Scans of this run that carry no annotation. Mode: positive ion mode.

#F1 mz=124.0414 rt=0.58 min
-----
mz[97.028]=7
mz[97.094]=6
mz[113.049]=5
mz[124.039]=100
-----

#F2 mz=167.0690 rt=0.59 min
-----
mz[88.046]=6
mz[89.058]=5
mz[95.044]=6
mz[97.993]=7
mz[103.055]=8
mz[105.073]=5
mz[120.080]=100
mz[121.086]=10
mz[123.049]=5
mz[143.995]=8
mz[146.039]=15
mz[151.033]=8
mz[157.005]=9
mz[167.068]=96
-----

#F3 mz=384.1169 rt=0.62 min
-----
mz[90.057]=17
mz[136.105]=13
mz[162.082]=13
mz[166.085]=18
mz[167.067]=32
mz[192.050]=22
mz[220.123]=20
mz[225.079]=22
mz[243.083]=17
mz[252.075]=100
mz[253.073]=22
mz[255.032]=12
mz[305.107]=16
mz[320.129]=14
-----

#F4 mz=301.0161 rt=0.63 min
-----
mz[108.067]=6
mz[153.057]=5
mz[185.083]=24
mz[186.089]=52
mz[187.101]=9
mz[204.031]=5
mz[209.080]=7
mz[221.060]=100
mz[222.059]=24
mz[223.056]=26
mz[237.057]=7
mz[283.133]=7
mz[299.146]=8
mz[301.020]=11
-----

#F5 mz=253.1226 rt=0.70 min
-----
mz[100.073]=10
mz[123.078]=9
mz[133.087]=12
mz[154.056]=15
mz[157.049]=10
mz[167.068]=9
mz[178.089]=9
mz[179.025]=13
mz[186.124]=9
mz[187.066]=11
mz[217.081]=13
mz[233.094]=10
mz[235.111]=45
mz[253.123]=100
-----

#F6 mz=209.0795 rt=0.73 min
-----
mz[103.044]=7
mz[107.076]=8
mz[118.947]=5
mz[123.046]=6
mz[139.042]=11
mz[162.048]=6
mz[163.035]=7
mz[164.067]=6
mz[166.087]=6
mz[168.033]=6
mz[191.111]=8
mz[192.110]=7
mz[193.054]=9
mz[209.080]=100
-----

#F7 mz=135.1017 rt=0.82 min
-----
mz[89.058]=100
mz[109.062]=6
mz[117.092]=22
mz[118.082]=6
mz[135.104]=87
-----

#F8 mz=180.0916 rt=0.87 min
-----
mz[118.046]=5
mz[123.043]=3
mz[127.005]=3
mz[127.051]=4
mz[133.028]=4
mz[142.063]=3
mz[143.108]=6
mz[144.064]=3
mz[151.039]=4
mz[161.024]=3
mz[162.086]=11
mz[163.079]=3
mz[171.086]=100
mz[180.092]=57
-----

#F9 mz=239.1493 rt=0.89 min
-----
mz[89.059]=100
mz[99.046]=4
mz[107.066]=4
mz[133.087]=75
mz[151.096]=9
mz[172.103]=4
mz[177.109]=18
mz[178.116]=4
mz[180.089]=11
mz[191.078]=5
mz[193.012]=4
mz[193.077]=4
mz[235.096]=4
mz[239.151]=94
-----

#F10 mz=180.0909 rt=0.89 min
-----
mz[105.066]=4
mz[118.047]=5
mz[119.049]=4
mz[129.053]=4
mz[131.049]=4
mz[133.017]=4
mz[144.063]=6
mz[159.051]=4
mz[162.078]=10
mz[171.085]=100
mz[171.175]=5
mz[173.055]=4
mz[175.024]=6
mz[180.091]=40
-----

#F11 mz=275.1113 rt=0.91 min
-----
mz[127.006]=3
mz[143.067]=3
mz[163.099]=3
mz[169.020]=2
mz[171.089]=3
mz[180.088]=3
mz[186.096]=2
mz[191.110]=3
mz[201.018]=2
mz[209.080]=4
mz[213.093]=2
mz[238.105]=3
mz[268.073]=3
mz[275.110]=100
-----

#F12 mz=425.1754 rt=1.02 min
-----
mz[123.048]=11
mz[181.093]=12
mz[225.105]=16
mz[232.149]=11
mz[251.083]=16
mz[255.124]=12
mz[265.105]=12
mz[265.150]=13
mz[267.086]=40
mz[267.117]=24
mz[267.145]=12
mz[342.118]=11
mz[353.115]=11
mz[425.179]=100
-----

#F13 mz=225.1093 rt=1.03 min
-----
mz[79.054]=3
mz[101.056]=3
mz[103.075]=3
mz[116.078]=3
mz[123.080]=4
mz[126.045]=3
mz[136.076]=3
mz[171.029]=3
mz[207.104]=3
mz[207.138]=3
mz[209.081]=5
mz[209.142]=5
mz[217.078]=4
mz[225.112]=100
-----

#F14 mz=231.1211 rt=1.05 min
-----
mz[99.042]=11
mz[119.052]=6
mz[125.091]=7
mz[143.108]=5
mz[159.058]=5
mz[159.095]=5
mz[167.112]=7
mz[170.104]=8
mz[188.119]=9
mz[195.054]=6
mz[195.087]=7
mz[214.046]=7
mz[215.094]=5
mz[231.120]=100
-----

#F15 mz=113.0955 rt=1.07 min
-----
mz[89.953]=24
mz[90.946]=13
mz[95.011]=15
mz[113.096]=100
-----

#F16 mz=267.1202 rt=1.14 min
-----
mz[128.988]=7
mz[139.042]=11
mz[150.041]=7
mz[151.038]=7
mz[169.048]=12
mz[196.211]=9
mz[199.066]=7
mz[208.069]=8
mz[213.077]=7
mz[227.075]=8
mz[238.037]=8
mz[247.096]=11
mz[265.139]=12
mz[267.120]=100
-----

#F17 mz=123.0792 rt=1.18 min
-----
mz[91.047]=9
mz[96.092]=9
mz[97.063]=7
mz[109.036]=11
mz[121.034]=9
mz[123.081]=100
-----

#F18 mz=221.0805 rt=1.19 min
-----
mz[85.065]=13
mz[122.048]=7
mz[126.043]=9
mz[128.037]=9
mz[137.055]=10
mz[149.097]=12
mz[155.030]=8
mz[161.057]=7
mz[163.079]=7
mz[167.115]=12
mz[173.881]=9
mz[176.072]=8
mz[202.066]=9
mz[221.080]=100
-----

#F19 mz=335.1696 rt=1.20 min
-----
mz[112.044]=12
mz[137.056]=9
mz[146.010]=9
mz[151.062]=10
mz[173.029]=17
mz[183.099]=9
mz[186.067]=9
mz[192.050]=8
mz[225.116]=9
mz[235.043]=16
mz[243.070]=8
mz[276.087]=12
mz[282.027]=10
mz[335.169]=100
-----

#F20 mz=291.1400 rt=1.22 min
-----
mz[124.990]=10
mz[128.078]=8
mz[131.065]=10
mz[139.038]=22
mz[139.078]=15
mz[153.093]=10
mz[161.052]=10
mz[181.082]=8
mz[232.254]=8
mz[259.116]=66
mz[262.108]=8
mz[280.922]=12
mz[289.093]=9
mz[291.143]=100
-----

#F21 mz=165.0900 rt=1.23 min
-----
mz[91.051]=4
mz[108.959]=4
mz[119.089]=3
mz[123.081]=100
mz[124.053]=6
mz[124.085]=5
mz[129.094]=4
mz[135.066]=6
mz[138.059]=4
mz[139.107]=4
mz[149.099]=17
mz[153.051]=4
mz[162.056]=6
mz[165.091]=18
-----

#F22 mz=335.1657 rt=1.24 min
-----
mz[129.052]=5
mz[136.060]=5
mz[164.051]=6
mz[174.073]=6
mz[181.083]=11
mz[220.128]=6
mz[226.072]=6
mz[243.899]=6
mz[247.050]=7
mz[249.165]=5
mz[257.090]=6
mz[265.146]=8
mz[314.688]=7
mz[335.167]=100
-----

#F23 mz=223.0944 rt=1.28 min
-----
mz[99.086]=1
mz[107.087]=3
mz[149.008]=1
mz[163.034]=1
mz[168.104]=1
mz[177.103]=1
mz[183.137]=1
mz[188.044]=1
mz[202.086]=1
mz[205.106]=1
mz[206.093]=2
mz[207.144]=1
mz[213.076]=1
mz[223.096]=100
-----

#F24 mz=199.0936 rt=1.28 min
-----
mz[99.044]=9
mz[139.074]=8
mz[140.047]=10
mz[153.004]=10
mz[155.071]=15
mz[155.105]=20
mz[165.091]=9
mz[170.067]=9
mz[176.058]=13
mz[180.065]=10
mz[181.089]=21
mz[183.095]=20
mz[185.051]=9
mz[199.095]=100
-----

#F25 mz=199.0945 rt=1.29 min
-----
mz[91.056]=6
mz[93.071]=10
mz[105.029]=6
mz[121.066]=9
mz[125.012]=6
mz[125.099]=6
mz[141.089]=12
mz[163.084]=8
mz[178.056]=6
mz[180.066]=6
mz[181.088]=9
mz[183.103]=17
mz[191.092]=7
mz[199.096]=100
-----

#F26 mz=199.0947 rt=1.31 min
-----
mz[83.048]=7
mz[97.069]=8
mz[125.036]=9
mz[125.097]=15
mz[134.994]=8
mz[136.053]=10
mz[137.057]=7
mz[137.097]=8
mz[140.048]=7
mz[144.040]=10
mz[146.031]=7
mz[153.052]=8
mz[189.052]=10
mz[199.094]=100
-----

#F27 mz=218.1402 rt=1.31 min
-----
mz[99.042]=11
mz[116.985]=4
mz[123.082]=5
mz[125.097]=4
mz[137.097]=9
mz[141.094]=6
mz[154.036]=3
mz[155.108]=9
mz[167.108]=4
mz[181.084]=5
mz[183.102]=100
mz[184.108]=7
mz[185.109]=5
mz[201.111]=6
-----

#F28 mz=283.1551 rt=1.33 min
-----
mz[125.103]=11
mz[129.063]=9
mz[131.091]=12
mz[139.075]=9
mz[153.087]=11
mz[163.109]=10
mz[177.049]=9
mz[216.082]=9
mz[225.094]=11
mz[235.030]=14
mz[257.072]=11
mz[265.107]=9
mz[269.125]=10
mz[283.152]=100
-----

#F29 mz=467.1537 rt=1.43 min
-----
mz[150.071]=10
mz[192.102]=12
mz[223.095]=32
mz[225.107]=16
mz[265.117]=12
mz[265.137]=14
mz[267.076]=11
mz[267.118]=49
mz[268.125]=17
mz[269.135]=10
mz[271.099]=11
mz[285.123]=10
mz[429.139]=12
mz[467.150]=100
-----

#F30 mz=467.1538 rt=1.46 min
-----
mz[144.079]=8
mz[220.073]=8
mz[223.100]=21
mz[225.114]=10
mz[245.145]=7
mz[264.085]=12
mz[265.105]=16
mz[267.123]=20
mz[267.161]=16
mz[269.102]=7
mz[269.138]=17
mz[306.067]=7
mz[338.049]=7
mz[467.150]=100
-----

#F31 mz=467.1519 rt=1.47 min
-----
mz[134.092]=7
mz[172.075]=8
mz[177.056]=6
mz[177.120]=7
mz[223.090]=12
mz[225.111]=15
mz[251.086]=8
mz[256.093]=7
mz[267.084]=10
mz[267.121]=28
mz[270.132]=10
mz[273.085]=10
mz[305.095]=12
mz[467.154]=100
-----

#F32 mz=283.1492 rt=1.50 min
-----
mz[97.025]=6
mz[107.084]=9
mz[124.081]=5
mz[129.045]=5
mz[213.023]=6
mz[221.109]=5
mz[222.121]=5
mz[225.118]=6
mz[252.042]=7
mz[257.064]=9
mz[260.079]=6
mz[265.144]=11
mz[281.143]=8
mz[283.152]=100
-----

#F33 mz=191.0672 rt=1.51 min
-----
mz[116.001]=7
mz[121.970]=7
mz[129.014]=9
mz[137.094]=17
mz[139.059]=7
mz[141.050]=9
mz[144.103]=18
mz[145.102]=6
mz[148.050]=11
mz[149.018]=9
mz[167.993]=11
mz[168.012]=12
mz[180.049]=8
mz[191.067]=100
-----

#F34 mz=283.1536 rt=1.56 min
-----
mz[134.066]=7
mz[159.048]=7
mz[166.058]=4
mz[173.088]=6
mz[181.041]=4
mz[184.177]=4
mz[193.089]=4
mz[195.101]=4
mz[205.087]=5
mz[207.021]=5
mz[246.079]=4
mz[265.145]=16
mz[267.160]=6
mz[283.152]=100
-----

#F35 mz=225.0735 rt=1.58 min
-----
mz[99.046]=17
mz[107.054]=11
mz[141.023]=11
mz[151.050]=8
mz[166.081]=9
mz[171.115]=8
mz[172.077]=9
mz[191.002]=8
mz[205.040]=9
mz[208.145]=11
mz[209.037]=10
mz[209.169]=8
mz[218.091]=10
mz[225.074]=100
-----

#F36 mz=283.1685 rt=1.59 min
-----
mz[89.059]=48
mz[99.040]=50
mz[133.087]=43
mz[172.102]=43
mz[181.085]=94
mz[197.050]=46
mz[217.038]=59
mz[219.070]=65
mz[225.087]=57
mz[252.125]=57
mz[264.109]=57
mz[265.074]=57
mz[265.101]=54
mz[265.139]=100
-----

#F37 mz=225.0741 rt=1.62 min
-----
mz[93.069]=8
mz[119.085]=15
mz[129.097]=8
mz[155.097]=13
mz[164.081]=10
mz[166.026]=14
mz[179.071]=15
mz[183.045]=10
mz[192.034]=10
mz[206.247]=18
mz[207.113]=10
mz[207.139]=9
mz[209.089]=18
mz[225.074]=100
-----

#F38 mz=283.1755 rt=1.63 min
-----
mz[87.051]=4
mz[89.060]=100
mz[99.041]=8
mz[116.077]=6
mz[133.085]=86
mz[134.093]=19
mz[177.112]=33
mz[181.053]=6
mz[192.067]=10
mz[194.030]=5
mz[197.110]=5
mz[239.148]=5
mz[249.135]=5
mz[266.051]=6
-----

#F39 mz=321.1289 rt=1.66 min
-----
mz[131.039]=3
mz[161.065]=3
mz[163.030]=2
mz[163.070]=4
mz[166.057]=3
mz[167.036]=3
mz[184.037]=3
mz[227.077]=5
mz[241.052]=3
mz[261.129]=4
mz[267.187]=3
mz[303.141]=8
mz[319.067]=3
mz[319.137]=100
-----

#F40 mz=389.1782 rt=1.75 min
-----
mz[127.109]=7
mz[169.069]=8
mz[195.112]=7
mz[209.119]=8
mz[250.068]=9
mz[259.046]=8
mz[273.116]=7
mz[277.068]=8
mz[317.109]=11
mz[351.124]=9
mz[379.096]=7
mz[387.086]=7
mz[387.165]=33
mz[389.181]=100
-----

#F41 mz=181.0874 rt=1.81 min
-----
mz[82.079]=7
mz[93.073]=10
mz[115.075]=8
mz[123.077]=12
mz[125.088]=9
mz[131.975]=6
mz[134.061]=7
mz[135.083]=12
mz[136.082]=9
mz[137.040]=8
mz[148.044]=8
mz[153.090]=13
mz[163.075]=8
mz[181.085]=100
-----

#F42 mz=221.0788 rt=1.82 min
-----
mz[121.062]=5
mz[123.073]=4
mz[148.040]=5
mz[150.008]=4
mz[167.105]=4
mz[178.067]=4
mz[182.078]=3
mz[185.102]=4
mz[189.052]=4
mz[199.065]=4
mz[201.148]=3
mz[202.120]=4
mz[203.126]=3
mz[221.080]=100
-----

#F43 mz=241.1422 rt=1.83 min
-----
mz[107.082]=7
mz[109.065]=15
mz[120.012]=8
mz[125.061]=12
mz[125.100]=9
mz[129.056]=8
mz[130.068]=14
mz[147.087]=9
mz[167.107]=15
mz[178.132]=8
mz[223.136]=11
mz[230.099]=9
mz[239.127]=7
mz[241.140]=100
-----

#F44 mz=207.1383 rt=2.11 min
-----
mz[85.028]=9
mz[99.042]=4
mz[109.100]=6
mz[119.091]=4
mz[123.080]=4
mz[123.116]=29
mz[125.057]=5
mz[145.100]=5
mz[147.119]=6
mz[149.097]=8
mz[151.074]=4
mz[161.121]=3
mz[189.130]=6
mz[207.140]=100
-----

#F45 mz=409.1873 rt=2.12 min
-----
mz[208.139]=1
mz[209.080]=5
mz[221.080]=3
mz[223.096]=5
mz[225.112]=2
mz[241.139]=4
mz[251.134]=2
mz[278.160]=6
mz[368.225]=2
mz[391.194]=19
mz[392.201]=3
mz[406.664]=2
mz[407.182]=8
mz[409.188]=100
-----

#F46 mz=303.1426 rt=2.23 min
-----
mz[113.095]=5
mz[158.064]=8
mz[162.130]=6
mz[177.093]=5
mz[197.062]=7
mz[197.115]=7
mz[217.054]=6
mz[244.056]=7
mz[249.120]=7
mz[253.153]=6
mz[259.090]=5
mz[275.059]=5
mz[285.192]=7
mz[303.142]=100
-----

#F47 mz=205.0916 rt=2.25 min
-----
mz[95.082]=1
mz[100.991]=2
mz[113.035]=1
mz[133.018]=1
mz[139.054]=3
mz[147.082]=1
mz[149.100]=2
mz[160.057]=1
mz[161.064]=9
mz[163.028]=2
mz[174.073]=1
mz[183.078]=12
mz[184.084]=1
mz[205.091]=100
-----

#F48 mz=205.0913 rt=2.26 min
-----
mz[94.066]=1
mz[100.993]=1
mz[126.046]=2
mz[133.063]=1
mz[139.052]=3
mz[141.097]=1
mz[145.017]=3
mz[148.060]=3
mz[161.065]=12
mz[163.025]=2
mz[172.058]=1
mz[183.078]=18
mz[189.043]=5
mz[205.091]=100
-----

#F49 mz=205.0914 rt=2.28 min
-----
mz[126.044]=2
mz[135.048]=2
mz[139.051]=4
mz[145.018]=2
mz[148.057]=4
mz[151.056]=1
mz[161.065]=20
mz[162.062]=2
mz[163.028]=4
mz[174.071]=1
mz[181.036]=2
mz[183.078]=13
mz[189.041]=1
mz[205.091]=100
-----

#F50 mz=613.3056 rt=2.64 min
-----
mz[181.049]=6
mz[196.106]=2
mz[247.098]=2
mz[307.147]=2
mz[309.135]=2
mz[350.143]=3
mz[351.182]=4
mz[353.157]=2
mz[353.192]=4
mz[555.259]=2
mz[555.303]=11
mz[610.308]=2
mz[611.313]=6
mz[613.306]=100
-----

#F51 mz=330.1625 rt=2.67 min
-----
mz[137.061]=4
mz[145.015]=4
mz[155.107]=7
mz[158.091]=4
mz[175.122]=6
mz[207.054]=5
mz[211.079]=6
mz[225.092]=3
mz[237.091]=5
mz[255.116]=3
mz[263.080]=3
mz[308.149]=12
mz[311.127]=3
mz[330.162]=100
-----

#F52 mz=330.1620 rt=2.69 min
-----
mz[151.074]=8
mz[155.106]=15
mz[158.093]=6
mz[167.066]=5
mz[175.121]=8
mz[189.048]=5
mz[189.089]=7
mz[225.091]=5
mz[285.114]=5
mz[287.133]=7
mz[308.152]=12
mz[311.127]=5
mz[313.145]=6
mz[330.162]=100
-----

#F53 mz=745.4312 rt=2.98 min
-----
mz[109.101]=4
mz[119.086]=2
mz[133.087]=3
mz[135.117]=10
mz[137.095]=3
mz[175.147]=6
mz[193.159]=14
mz[194.162]=3
mz[209.154]=2
mz[211.170]=100
mz[212.175]=15
mz[373.221]=15
mz[374.226]=5
mz[742.468]=3
-----

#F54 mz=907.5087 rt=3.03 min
-----
mz[89.059]=1
mz[133.086]=1
mz[177.114]=1
mz[886.530]=1
mz[903.557]=4
mz[904.558]=2
mz[905.562]=1
mz[907.509]=100
-----

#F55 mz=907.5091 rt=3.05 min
-----
mz[89.059]=1
mz[133.086]=1
mz[177.112]=1
mz[886.536]=1
mz[903.560]=4
mz[904.562]=2
mz[907.509]=100
-----

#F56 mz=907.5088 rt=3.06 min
-----
mz[89.059]=1
mz[133.086]=1
mz[886.531]=1
mz[903.562]=4
mz[904.560]=2
mz[905.558]=1
mz[907.509]=100
-----

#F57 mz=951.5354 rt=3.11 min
-----
mz[89.061]=1
mz[133.086]=2
mz[930.551]=1
mz[947.584]=5
mz[948.584]=2
mz[951.535]=100
-----

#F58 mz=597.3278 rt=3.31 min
-----
mz[89.059]=10
mz[133.085]=10
mz[177.113]=5
mz[437.236]=3
mz[481.264]=3
mz[525.289]=3
mz[581.308]=3
mz[586.334]=14
mz[586.839]=11
mz[587.335]=3
mz[594.319]=24
mz[594.828]=14
mz[595.336]=9
mz[597.328]=100
-----

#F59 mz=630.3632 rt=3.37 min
-----
mz[87.043]=12
mz[89.059]=97
mz[133.085]=100
mz[134.089]=13
mz[177.113]=58
mz[221.137]=18
mz[283.174]=13
mz[437.239]=13
mz[525.289]=19
mz[613.338]=14
mz[619.365]=17
mz[627.879]=16
mz[628.392]=20
mz[630.357]=34
-----

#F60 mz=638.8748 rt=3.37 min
-----
mz[89.060]=55
mz[133.086]=45
mz[151.040]=20
mz[177.113]=35
mz[437.229]=16
mz[525.290]=16
mz[569.310]=16
mz[627.883]=32
mz[628.388]=26
mz[630.363]=82
mz[630.865]=100
mz[631.359]=28
mz[637.321]=32
mz[638.874]=90
-----
